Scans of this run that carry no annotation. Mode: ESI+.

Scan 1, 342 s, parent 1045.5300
940.1947	0.52
855.0172	1.00
831.3651	0.50
670.7740	0.40
602.1693	0.43
525.9214	0.46
497.1965	0.39
484.3471	0.46
474.9478	0.54
155.0653	0.63

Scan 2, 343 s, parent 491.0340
473.7056	0.32
473.1568	0.32
428.1442	0.44
412.1284	0.42
410.1208	1.00
410.0993	0.32
289.1470	0.40
282.9900	0.37
228.8857	0.73
160.9732	0.42

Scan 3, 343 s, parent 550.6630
549.1582	0.93
534.9697	0.72
513.5161	0.67
461.9505	0.71
454.1683	0.46
442.1189	0.77
389.1742	0.55
376.8672	0.76
298.9644	0.37
170.0670	1.00

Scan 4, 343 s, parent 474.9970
458.9760	0.08
458.3721	0.37
396.1111	0.10
344.2897	0.17
322.9199	0.12
311.2954	0.08
210.9503	0.26
208.9473	0.11
98.9842	1.00
89.0612	0.11

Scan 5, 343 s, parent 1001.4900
955.3521	0.27
892.4521	0.24
790.4956	0.19
785.6528	0.19
724.1648	0.29
713.3151	0.25
612.2934	0.22
511.2840	0.21
423.3253	1.00
133.0971	0.20

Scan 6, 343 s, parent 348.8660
344.1816	0.39
307.0260	0.38
286.8254	1.00
284.8204	0.31
282.1583	0.75
221.8506	0.75
219.8584	0.49
198.0360	0.65
136.9931	0.46
131.8775	0.33

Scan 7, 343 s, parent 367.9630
352.1914	0.35
331.1789	0.33
328.9586	0.51
327.0786	1.00
326.9612	0.67
326.3435	0.55
324.3228	0.91
261.2633	0.33
235.0957	0.38
220.8343	0.65

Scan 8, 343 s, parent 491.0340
475.4247	0.25
459.9880	0.40
432.0963	0.56
411.1434	0.43
410.1286	1.00
388.0064	0.29
369.0999	0.34
158.1391	0.24
133.0934	0.25
87.0426	0.40

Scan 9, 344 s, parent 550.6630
549.1519	0.78
534.9720	1.00
468.0680	0.58
467.1702	0.73
462.9314	0.61
427.6848	0.64
374.0906	0.61
318.0215	0.66
281.1002	0.59
155.0687	0.56

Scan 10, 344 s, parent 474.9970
475.0034	0.33
396.8637	0.38
396.0999	0.42
374.8299	0.45
351.1277	0.38
344.2922	0.49
311.2953	0.54
210.9603	0.27
193.0502	0.31
98.9852	1.00

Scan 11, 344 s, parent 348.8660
328.3224	0.43
289.1698	0.42
271.8616	0.41
260.8811	1.00
238.8980	0.40
221.9995	0.73
221.8498	0.65
219.8556	0.63
172.8832	0.46
121.1044	0.59

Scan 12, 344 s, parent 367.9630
329.9519	0.39
327.0805	1.00
326.3442	0.20
325.3246	0.23
324.3257	0.41
286.9286	0.21
219.0458	0.17
203.1818	0.23
194.0184	0.22
190.9740	0.37

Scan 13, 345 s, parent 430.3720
393.2992	0.11
313.2967	0.09
312.2978	0.27
311.2912	1.00
260.0969	0.03
98.9843	0.03

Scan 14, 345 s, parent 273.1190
259.1096	0.37
258.2837	0.31
257.2021	0.33
225.8665	0.81
191.9397	0.31
182.1344	0.27
165.0657	0.35
161.0657	0.33
137.9648	1.00
99.0872	0.41

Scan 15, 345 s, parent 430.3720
415.0236	0.03
393.3000	0.12
312.2991	0.18
311.2932	1.00
311.1644	0.03
303.7929	0.04
286.7965	0.05
98.9853	0.07

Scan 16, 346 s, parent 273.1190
235.0372	0.59
234.9448	0.54
233.0274	0.59
226.8634	0.79
193.9880	0.54
191.9275	0.84
185.8635	0.61
152.8999	0.77
111.0448	0.52
99.9690	1.00

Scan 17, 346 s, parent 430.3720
415.2490	0.08
415.0407	0.07
393.2939	0.23
312.2980	0.27
311.2967	1.00
311.0243	0.09
310.2793	0.06
303.8024	0.06
190.0917	0.05
175.1162	0.05

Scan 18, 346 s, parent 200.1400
183.0836	0.34
181.1228	0.56
158.0036	0.20
147.1006	0.17
128.9633	0.20
120.9736	0.27
106.9900	0.48
96.9624	1.00
76.9321	0.47
74.0570	0.19

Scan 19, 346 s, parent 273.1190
268.8903	0.49
255.1836	1.00
230.8562	0.42
225.8655	0.50
191.9967	0.47
191.1430	0.38
168.9184	0.52
151.1155	0.47
150.9712	0.80
94.0678	0.43

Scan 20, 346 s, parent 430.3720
413.3003	0.07
393.3000	0.15
312.2944	0.13
311.3000	1.00
311.2819	0.31
281.1035	0.06
263.1979	0.07
260.8904	0.09
217.1100	0.07
125.9779	0.08

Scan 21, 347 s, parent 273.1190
273.1208	0.99
256.0886	0.44
240.0795	0.33
231.1204	0.35
230.9971	0.31
213.8855	0.72
194.9584	0.33
193.9061	1.00
149.0422	0.38
129.0668	0.89

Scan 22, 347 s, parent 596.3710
333.0831	0.22
263.1635	0.18
238.1101	0.24
237.1115	0.87
208.1052	0.31
207.1015	0.82
177.1267	1.00
121.0660	0.67
87.0449	0.73
59.9792	0.22

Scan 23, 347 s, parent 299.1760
281.0468	0.42
257.2671	0.57
218.9435	0.27
217.8840	0.56
216.9000	0.48
216.1635	0.26
215.8894	0.86
201.9137	0.28
189.8652	1.00
171.8564	0.60

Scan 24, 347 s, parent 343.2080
305.0900	0.46
303.0955	1.00
301.0840	0.35
301.0673	0.45
262.8644	0.22
221.0129	0.25
215.8623	0.43
215.0368	0.22
172.8595	0.27
155.0715	0.26

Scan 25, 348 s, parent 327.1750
285.2957	0.52
247.8794	0.45
246.8732	0.41
245.8783	1.00
243.8846	0.86
217.8837	0.98
216.8856	0.60
215.8884	0.77
202.8651	0.30
174.8616	0.34

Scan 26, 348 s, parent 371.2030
356.0659	0.45
355.0685	0.58
328.9394	0.31
311.2947	0.29
286.0348	0.31
266.9995	0.41
244.7911	0.45
204.0210	0.46
178.9619	1.00
173.0472	0.31

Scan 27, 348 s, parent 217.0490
201.0461	0.34
137.9901	0.97
137.9199	0.29
135.0316	0.36
133.9309	1.00
128.9512	0.22
121.1026	0.18
107.0880	0.47
96.9621	0.88
55.9365	0.34

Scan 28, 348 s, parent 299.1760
281.0578	0.24
257.2704	0.34
219.0637	0.22
216.8958	0.17
215.8922	0.18
189.8640	1.00
188.1099	0.22
176.0676	0.19
173.8758	0.19
117.9545	0.17

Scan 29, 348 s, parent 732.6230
705.7338	0.91
667.2580	0.65
495.4320	0.69
448.7448	0.67
309.0962	1.00
241.0913	0.64
177.1168	0.83
173.0827	0.99
133.0893	0.87
117.0845	0.64

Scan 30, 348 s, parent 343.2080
305.0945	0.78
303.0968	1.00
302.0811	0.25
301.0778	0.77
261.8832	0.24
240.2333	0.15
233.1538	0.33
217.8666	0.32
215.8665	0.45
156.0746	0.16

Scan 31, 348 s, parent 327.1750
246.8804	0.26
245.8835	0.65
245.8666	0.58
243.8839	0.61
217.8856	1.00
216.8920	0.26
215.8895	0.38
204.8525	0.34
202.8649	0.46
174.8615	0.25

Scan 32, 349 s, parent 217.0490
203.1463	0.34
191.1071	0.23
165.1100	0.22
146.0595	0.22
137.9894	0.96
137.9220	0.27
135.9247	0.43
133.9291	0.76
121.1006	0.39
96.9608	1.00

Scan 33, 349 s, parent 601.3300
601.3338	1.00
560.3513	0.46
528.4121	0.55
478.4953	0.42
465.7639	0.52
443.0141	0.44
411.2743	0.60
343.7153	0.41
342.7006	0.50
177.1295	0.63

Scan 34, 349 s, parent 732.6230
714.2716	0.90
547.2772	0.75
542.5784	0.94
426.3991	0.87
426.1736	0.83
391.2120	0.73
253.1232	0.81
177.1134	0.99
117.0981	0.99
59.0517	1.00

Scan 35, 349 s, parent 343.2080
304.1216	0.30
303.0974	0.54
301.0769	0.57
262.8615	0.35
243.8858	0.33
215.8697	1.00
199.8605	0.32
172.8683	0.37
172.8585	0.34
160.0108	0.29

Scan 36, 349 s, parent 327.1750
285.3053	0.44
268.9771	0.27
246.8852	0.31
245.8817	1.00
244.8877	0.37
243.8826	0.44
217.8853	0.76
216.8880	0.50
215.8907	0.68
202.8591	0.29

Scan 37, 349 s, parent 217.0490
141.0118	0.17
137.9883	0.47
137.9230	0.28
135.9299	0.14
133.9312	1.00
128.0654	0.14
97.0572	0.13
96.9593	0.46
94.9713	0.14
92.9025	0.21

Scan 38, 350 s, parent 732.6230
717.6874	0.41
714.8982	0.39
545.1721	1.00
477.3061	0.65
309.0985	0.64
212.2114	0.83
185.0849	0.46
177.1142	0.39
101.0583	0.42
73.0322	0.45

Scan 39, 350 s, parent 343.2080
321.7731	0.20
305.1026	0.22
304.0903	0.35
303.0912	1.00
301.0830	0.31
301.0650	0.42
244.8836	0.18
243.8761	0.37
172.9928	0.25
149.1186	0.20

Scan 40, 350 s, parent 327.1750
285.2968	0.46
247.8717	0.17
245.8787	1.00
244.8963	0.22
244.8789	0.19
243.8820	0.56
217.8843	0.78
216.8841	0.16
215.8912	0.58
195.9361	0.16

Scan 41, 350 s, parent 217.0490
158.0058	0.18
137.9852	0.69
137.9248	0.31
136.9255	0.25
135.9255	1.00
133.9375	0.33
133.9275	0.76
128.9578	0.16
96.9605	0.81
94.8995	0.36

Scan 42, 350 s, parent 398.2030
382.4011	0.30
372.3905	1.00
315.8136	0.34
283.2578	0.40
269.1491	0.95
194.9753	0.75
163.9898	0.33
152.0675	0.45
117.9610	0.58
115.9641	0.36

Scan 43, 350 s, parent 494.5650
494.5656	1.00
478.3315	0.09
475.3642	0.03
420.1082	0.03
412.1190	0.05
369.0868	0.04
184.0742	0.26
104.1066	0.06
95.0488	0.04
86.0955	0.03

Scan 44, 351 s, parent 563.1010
475.0005	0.21
474.3383	0.19
460.9540	0.51
441.8123	0.46
441.7949	1.00
235.2403	0.19
227.9960	0.29
224.9436	0.19
149.0454	0.32
89.0619	0.17

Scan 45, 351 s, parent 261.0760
243.1054	0.53
223.1662	0.55
223.0625	0.40
219.9901	0.91
208.0364	0.46
193.0524	1.00
168.0271	0.70
151.9191	0.40
133.0030	0.63
72.8815	0.48

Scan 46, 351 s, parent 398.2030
382.4040	0.31
326.9636	0.15
325.9596	0.25
315.8153	0.41
311.2902	0.66
289.7940	0.19
269.1488	0.46
254.8734	0.23
251.1880	0.28
115.9650	1.00

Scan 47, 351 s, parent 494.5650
494.5662	1.00
478.3380	0.07
457.2026	0.03
446.9880	0.03
445.9711	0.05
184.0886	0.03
184.0712	0.21
104.1062	0.08
89.0618	0.05
86.0959	0.05

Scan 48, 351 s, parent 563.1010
549.0258	0.41
476.9998	0.35
476.0056	0.32
474.9980	0.38
460.9499	0.91
442.7998	0.29
441.8004	1.00
439.8063	0.30
333.7225	0.27
321.3228	0.32

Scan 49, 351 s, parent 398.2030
382.4072	0.30
360.7567	0.68
317.8095	1.00
311.2933	0.50
283.2589	0.50
215.9079	0.46
117.9610	0.36
115.9667	0.99
89.0642	0.48
81.0699	0.35

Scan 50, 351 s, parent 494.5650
494.5668	1.00
479.3226	0.02
478.3316	0.05
412.1247	0.02
324.0436	0.03
319.7946	0.02
315.0479	0.02
184.0723	0.23
155.0682	0.02
133.0870	0.02

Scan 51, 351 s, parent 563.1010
549.0375	0.25
474.9990	0.26
461.9666	0.35
460.9498	0.98
442.8076	0.46
441.8068	1.00
397.8033	0.25
397.7459	0.26
371.1910	0.30
95.1260	0.32

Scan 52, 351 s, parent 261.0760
194.9409	0.73
184.0738	0.45
183.0437	1.00
180.9533	0.64
137.9644	0.57
137.0434	0.36
136.0043	0.36
134.9949	0.36
133.0015	0.94
119.0854	0.34

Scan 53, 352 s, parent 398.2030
382.4004	1.00
342.0132	0.64
335.2512	0.38
326.9957	0.40
316.8076	0.45
315.8117	0.72
315.2345	0.39
257.9024	0.84
117.9551	0.87
115.9628	0.93

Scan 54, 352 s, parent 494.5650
494.5653	1.00
478.3299	0.03
413.1342	0.04
412.1280	0.04
380.8012	0.03
185.0811	0.03
184.0750	0.23
184.0596	0.03
96.0900	0.03
81.0678	0.03

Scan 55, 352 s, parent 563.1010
563.0979	1.00
478.4183	0.40
461.9527	0.91
442.7973	0.72
441.8027	0.84
439.8033	0.48
281.0962	0.34
221.0851	0.38
193.0464	0.75
147.0641	0.35

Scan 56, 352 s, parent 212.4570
199.0425	0.13
194.0688	0.13
172.0829	0.12
141.0622	0.14
133.9316	1.00
131.9423	0.11
130.9346	0.13
107.0831	0.12
92.9031	0.14
91.9044	0.14

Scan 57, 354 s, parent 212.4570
185.1600	0.31
172.9854	0.74
170.9961	0.54
139.0685	0.58
133.9297	1.00
130.9377	0.29
111.0383	0.30
98.9626	0.41
92.9017	0.46
77.0411	0.30

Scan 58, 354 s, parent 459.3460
417.9699	0.39
402.9680	0.43
400.9830	0.40
376.1858	0.52
337.2032	0.74
280.1868	1.00
238.1912	0.48
198.8368	0.42
165.0443	0.37
96.0832	0.45

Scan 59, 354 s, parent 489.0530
474.9951	0.12
410.1328	0.20
408.1219	0.16
402.9880	0.34
401.9826	0.31
400.9847	1.00
366.6768	0.12
278.9705	0.09
277.8001	0.23
274.0847	0.46

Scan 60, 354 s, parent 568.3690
528.0782	0.73
527.0890	0.44
526.0828	0.78
481.1245	0.18
480.1162	0.22
177.1312	0.25
177.1203	0.26
141.1491	0.30
140.1425	1.00
139.1346	0.20

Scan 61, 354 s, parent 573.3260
531.7811	1.00
527.2248	0.18
455.3749	0.17
450.4502	0.20
397.7023	0.32
365.7530	0.16
365.0406	0.19
324.7805	0.18
97.1012	0.18
73.0278	0.16

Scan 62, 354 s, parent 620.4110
564.9331	0.17
559.3904	0.18
534.9762	0.18
261.1541	0.39
217.1281	1.00
217.1165	0.69
175.1162	0.23
161.0932	0.27
161.0601	0.95
89.0551	0.16

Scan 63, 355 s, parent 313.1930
239.2475	0.45
230.8607	1.00
230.0345	0.44
215.8768	0.57
203.0609	0.85
202.0195	0.47
194.0387	0.81
192.0350	0.98
174.9860	0.75
123.0326	0.53

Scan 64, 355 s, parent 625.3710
614.3456	0.60
609.6174	0.54
544.0868	0.63
536.9767	1.00
535.9731	0.85
518.2235	0.48
498.2990	0.55
480.7372	0.61
401.9628	0.58
370.3352	0.78

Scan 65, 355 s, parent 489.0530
441.1373	0.07
427.2344	0.11
410.1288	0.24
402.9824	0.17
401.9819	0.23
400.9875	1.00
400.3923	0.07
369.1123	0.14
367.6973	0.09
366.6817	0.11

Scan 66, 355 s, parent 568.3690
529.0844	0.24
528.0806	0.72
527.0920	0.13
526.0862	0.59
480.1162	0.33
478.1163	0.33
469.2281	0.10
141.1456	0.10
140.1440	1.00
139.1393	0.16

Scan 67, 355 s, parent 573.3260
531.0891	0.81
495.4344	0.75
473.4267	0.75
451.4761	0.78
443.2761	0.55
431.0664	1.00
403.8427	0.84
278.2911	0.57
239.0055	0.73
197.0668	0.55

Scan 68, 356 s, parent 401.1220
382.4129	0.32
382.3900	0.25
318.8061	0.20
311.2888	0.33
284.2724	0.28
283.2615	1.00
275.1907	0.18
239.1747	0.21
235.0078	0.18
140.1058	0.23

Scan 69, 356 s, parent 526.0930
475.0032	0.29
435.9645	1.00
405.0579	0.35
269.1793	0.39
207.1855	0.37
145.1020	0.27
141.1443	0.35
134.0849	0.36
131.0885	0.27
89.0591	0.49

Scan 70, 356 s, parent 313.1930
299.2839	1.00
273.0563	0.89
271.1756	0.56
230.0349	0.44
229.8756	0.54
229.8548	0.45
229.0042	0.78
201.9159	0.49
195.0394	0.50
85.0446	0.59

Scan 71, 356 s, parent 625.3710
621.5872	0.31
549.3409	0.30
537.9708	0.29
534.9734	0.39
524.6743	1.00
518.4847	0.46
324.0988	0.32
306.0967	0.28
301.7868	0.54
133.0852	0.43

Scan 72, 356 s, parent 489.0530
473.3242	0.34
438.2170	0.23
410.1625	0.25
410.1303	1.00
408.1191	0.24
405.2107	0.23
400.9939	0.28
368.6870	0.42
148.0721	0.25
133.0897	0.25

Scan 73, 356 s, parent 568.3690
528.0833	0.64
526.3140	0.39
526.0882	0.30
460.9572	0.69
408.0817	0.29
341.9899	0.30
311.1525	0.68
309.1122	0.52
289.1240	0.32
140.1450	1.00

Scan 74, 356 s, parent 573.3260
536.2059	0.28
528.2192	0.37
517.6096	0.28
514.1939	0.30
511.2275	0.33
494.3188	0.51
479.2721	0.27
385.2509	0.62
363.7931	0.43
177.1118	1.00

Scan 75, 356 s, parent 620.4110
588.9060	1.00
576.0101	0.30
566.2316	0.31
535.9698	0.31
534.9688	0.90
474.1125	0.36
443.0208	0.35
177.1204	0.36
175.1096	0.28
139.0369	0.30

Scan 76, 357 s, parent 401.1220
382.4078	0.32
348.3570	0.30
344.0193	0.25
343.0156	0.57
342.0052	0.50
318.8134	0.28
301.9569	0.23
283.2617	1.00
129.9659	0.24
117.9584	0.36

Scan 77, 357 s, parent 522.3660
522.3631	0.25
504.3478	0.09
455.9225	0.08
397.1161	0.08
339.2900	0.09
339.0518	0.08
185.1812	0.10
184.0751	1.00
139.0355	0.08
86.0958	0.10

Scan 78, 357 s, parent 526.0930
505.3424	0.20
443.1495	1.00
409.0045	0.20
404.7962	0.47
393.2160	0.28
302.8224	0.27
240.2724	0.48
237.1501	0.81
140.1420	0.20
87.0421	0.28

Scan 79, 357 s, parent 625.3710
608.9825	0.40
607.3026	0.47
605.3806	0.36
545.1843	0.38
516.2289	0.36
483.7140	0.36
431.9108	0.40
133.0887	0.52
124.0860	0.39
89.0609	1.00

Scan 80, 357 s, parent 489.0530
489.0542	0.69
429.1367	0.36
410.1294	1.00
407.0036	0.66
406.2593	0.45
401.9852	0.38
400.9803	0.62
369.0883	0.33
366.6799	0.85
232.0791	0.49

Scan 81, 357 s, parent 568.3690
550.0135	0.53
534.9701	0.39
491.3862	1.00
399.7169	0.47
387.1299	0.44
283.2614	0.43
245.1046	0.40
140.1455	0.44
101.0612	0.39
93.0404	0.43

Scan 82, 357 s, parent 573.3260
568.3483	0.57
558.4097	1.00
556.3329	0.55
513.0295	0.76
494.7263	0.74
453.7779	0.84
379.3448	0.73
333.7145	0.96
300.1771	0.57
217.0304	0.71

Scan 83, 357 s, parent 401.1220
401.1168	0.63
382.4036	0.38
367.2965	0.20
343.0136	0.17
342.0361	0.21
342.0208	0.34
326.9877	0.19
284.2708	0.29
283.2613	1.00
117.9580	0.25

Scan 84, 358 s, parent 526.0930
483.1699	0.63
444.8437	0.55
431.9605	0.56
417.0290	0.56
327.2204	0.84
285.0939	0.93
283.2590	0.60
148.0613	0.95
133.0878	1.00
125.0992	0.66

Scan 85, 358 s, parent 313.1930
306.1523	0.31
253.0002	0.25
227.9742	0.33
219.9873	0.31
213.8657	1.00
209.0773	0.48
184.9680	0.24
135.1182	0.23
117.9645	0.54
84.9384	0.43

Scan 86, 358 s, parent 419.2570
414.0631	0.10
403.2509	0.29
402.9815	0.14
402.2494	1.00
400.9834	0.31
230.9505	0.13
172.1166	0.14
152.8374	0.11
116.0523	0.19
79.9652	0.11

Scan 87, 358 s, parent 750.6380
605.4542	0.51
482.8968	0.46
479.7420	0.81
476.4923	0.83
354.1709	0.75
346.2944	0.43
313.3504	1.00
309.1030	0.72
294.1035	0.47
133.0851	0.72

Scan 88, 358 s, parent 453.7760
439.3383	0.29
436.7307	0.30
414.2733	0.41
413.2702	1.00
331.9764	0.31
326.9640	0.37
245.2249	0.38
239.7926	0.45
212.8849	0.56
155.0693	0.47

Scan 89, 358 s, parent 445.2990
445.2955	1.00
436.7957	0.19
405.2601	0.20
367.7805	0.22
367.2849	0.17
341.0323	0.20
341.0139	0.48
318.7891	0.24
276.7874	0.21
207.0338	0.72

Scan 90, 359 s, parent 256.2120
215.1494	0.65
214.2178	0.54
214.1695	0.36
175.9985	0.37
175.0998	0.37
157.9167	0.33
145.9558	0.33
133.0019	1.00
130.1655	0.72
119.0826	0.33

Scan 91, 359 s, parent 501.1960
501.1924	1.00
459.3594	0.06
418.1362	0.07
401.1661	0.05
400.9828	0.67
397.6882	0.07
379.6898	0.04
351.0967	0.07
96.0792	0.04
87.0441	0.05

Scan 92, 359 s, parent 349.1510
331.2133	0.84
327.1262	0.34
319.0315	1.00
309.2316	0.34
221.8546	0.43
221.1888	0.45
214.9719	0.31
210.1542	0.35
173.8748	0.32
93.0669	0.28

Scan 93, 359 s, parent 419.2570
419.2574	1.00
404.2828	0.43
404.2517	0.46
402.9831	0.64
402.2525	0.34
401.9825	0.55
400.9773	0.96
262.8071	0.75
172.1171	0.33
116.0570	0.36

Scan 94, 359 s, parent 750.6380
577.5513	0.60
564.3078	0.48
513.9487	0.51
458.3563	0.64
448.6780	0.39
439.3390	0.43
423.2292	0.50
383.0717	0.49
193.0475	0.42
89.0630	1.00

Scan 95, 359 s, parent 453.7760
413.2670	1.00
411.1724	0.73
398.3073	0.50
374.8469	0.43
345.9379	0.39
329.1675	0.43
311.1270	0.57
273.9204	0.61
193.0476	0.54
140.9583	0.53

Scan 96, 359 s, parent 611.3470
545.1579	0.53
528.0130	0.33
489.6635	0.33
397.2988	0.66
355.0740	1.00
293.0347	0.37
283.2663	0.47
267.0031	0.36
111.0510	0.56
83.0502	0.35

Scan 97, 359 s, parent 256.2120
242.1121	0.20
229.1245	0.08
214.2201	0.18
197.9753	0.11
174.0801	0.10
135.8669	0.08
133.0010	1.00
124.9566	0.11
119.9321	0.08
75.0278	0.07

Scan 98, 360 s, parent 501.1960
501.1931	1.00
468.3569	0.08
461.3275	0.06
460.9557	0.05
427.8386	0.04
400.9826	0.26
373.2334	0.04
348.1171	0.05
271.1373	0.07
133.0836	0.04

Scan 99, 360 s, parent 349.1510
331.2728	1.00
331.1501	0.43
329.7029	0.35
307.1724	0.41
252.8763	0.53
221.8578	0.51
220.0600	0.37
207.0627	0.40
207.0159	0.36
205.8610	0.58

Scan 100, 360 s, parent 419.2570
402.9715	0.39
402.2511	1.00
400.9776	0.53
391.2485	0.24
381.1230	0.27
372.3421	0.25
339.1371	0.35
302.9064	0.31
214.0627	0.22
195.0735	0.26

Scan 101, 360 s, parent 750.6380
684.0376	0.82
668.3832	0.73
654.6024	0.98
614.7436	0.67
552.9931	0.82
499.7125	0.80
473.3813	0.84
353.1283	0.65
309.0961	1.00
301.0327	0.98

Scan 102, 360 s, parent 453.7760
452.2188	0.34
415.0392	0.22
413.2663	1.00
413.1826	0.29
412.1882	0.51
409.1465	0.25
347.1291	0.24
311.0960	0.29
281.1029	0.26
194.0087	0.31

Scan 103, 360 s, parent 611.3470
579.3092	0.35
496.4911	0.35
486.6644	0.82
461.2720	0.56
374.2604	0.58
355.0718	1.00
289.1401	0.62
281.0520	0.40
275.1990	0.40
73.0285	0.41

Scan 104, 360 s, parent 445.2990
445.2944	1.00
427.2947	0.60
403.9409	0.78
363.7168	0.54
362.9478	0.97
341.2971	0.51
325.1772	0.62
312.8058	0.53
225.0456	0.63
133.0875	0.88

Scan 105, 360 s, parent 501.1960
501.1965	1.00
496.0482	0.03
462.9471	0.03
422.4564	0.04
380.6895	0.04
352.7218	0.04
350.9558	0.10
334.0695	0.04
281.8574	0.04
208.2561	0.04

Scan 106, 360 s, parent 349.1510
331.1367	0.83
312.3293	0.46
290.1960	0.44
288.2374	0.57
252.8747	0.81
228.9573	0.45
228.1725	0.63
212.0869	0.54
170.9951	1.00
73.0292	0.45

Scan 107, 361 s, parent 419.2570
400.3456	1.00
377.1865	0.58
295.1549	0.47
294.2273	0.51
291.8056	0.53
291.0403	0.51
285.0829	0.48
274.3278	0.89
209.8505	1.00
163.0699	0.64

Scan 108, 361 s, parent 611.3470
591.2090	0.52
441.6515	0.49
431.1140	0.40
367.2951	1.00
355.0698	0.63
289.1236	0.42
266.9987	0.45
230.9889	0.46
177.1138	0.62
174.0070	0.58

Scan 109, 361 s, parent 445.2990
439.3794	0.36
429.2549	1.00
404.2852	0.43
367.1429	0.37
364.7988	0.30
344.7528	0.39
322.8112	0.46
278.7805	0.32
260.9753	0.55
239.9698	0.34

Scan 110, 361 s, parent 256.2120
240.1969	0.71
238.9025	0.34
231.1083	0.33
214.2172	1.00
212.1481	0.92
200.2062	0.49
187.1214	0.34
180.8856	0.34
168.8567	0.74
132.9998	0.49

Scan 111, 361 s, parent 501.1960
501.1958	1.00
475.1697	0.03
460.9520	0.04
454.7907	0.03
400.9846	0.04
337.1075	0.03
336.2429	0.03
331.7103	0.02
216.0438	0.02
89.0596	0.02

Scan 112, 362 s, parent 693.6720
638.1338	0.07
529.6604	0.08
500.5523	0.18
412.1678	0.08
411.3599	0.26
370.2976	0.09
353.2843	0.12
352.2830	1.00
311.2946	0.41
116.0689	0.10

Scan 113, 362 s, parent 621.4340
583.3557	0.22
535.9680	0.91
534.9752	1.00
460.9557	0.28
454.7559	0.24
440.2831	0.40
254.7558	0.53
245.0891	0.27
135.9768	0.35
73.0301	0.27

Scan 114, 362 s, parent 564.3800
549.0280	0.20
505.3969	0.24
482.1504	0.20
461.9454	0.52
460.9786	0.19
460.9476	0.70
442.8028	0.33
441.8048	1.00
441.7738	0.22
367.1147	0.20

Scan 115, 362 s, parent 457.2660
457.2713	1.00
417.3129	0.13
415.2805	0.19
412.1578	0.09
411.1537	0.14
375.9708	0.11
372.1621	0.11
347.9103	0.11
326.9605	0.08
247.1704	0.18

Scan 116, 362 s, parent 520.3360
507.2835	0.23
505.3418	0.33
504.3509	0.23
462.9570	0.39
438.1546	0.47
397.0758	0.25
351.1486	0.44
184.0746	1.00
104.1073	0.30
89.0619	0.27

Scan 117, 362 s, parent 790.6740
790.6816	0.38
789.1000	0.32
772.4778	0.57
763.4448	0.27
717.5800	0.31
622.5861	0.43
592.5844	0.52
274.0154	0.76
221.0841	1.00
117.0912	0.54

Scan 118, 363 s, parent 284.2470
271.8663	0.75
218.2051	1.00
214.8896	0.44
191.8761	0.40
187.9117	0.62
172.8605	0.49
171.8608	0.40
160.9809	0.48
137.9623	0.59
87.9349	0.48

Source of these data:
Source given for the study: Lecanicillium psalliotae
Mass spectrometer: Xevo TQ MS
Strain: H35
Title: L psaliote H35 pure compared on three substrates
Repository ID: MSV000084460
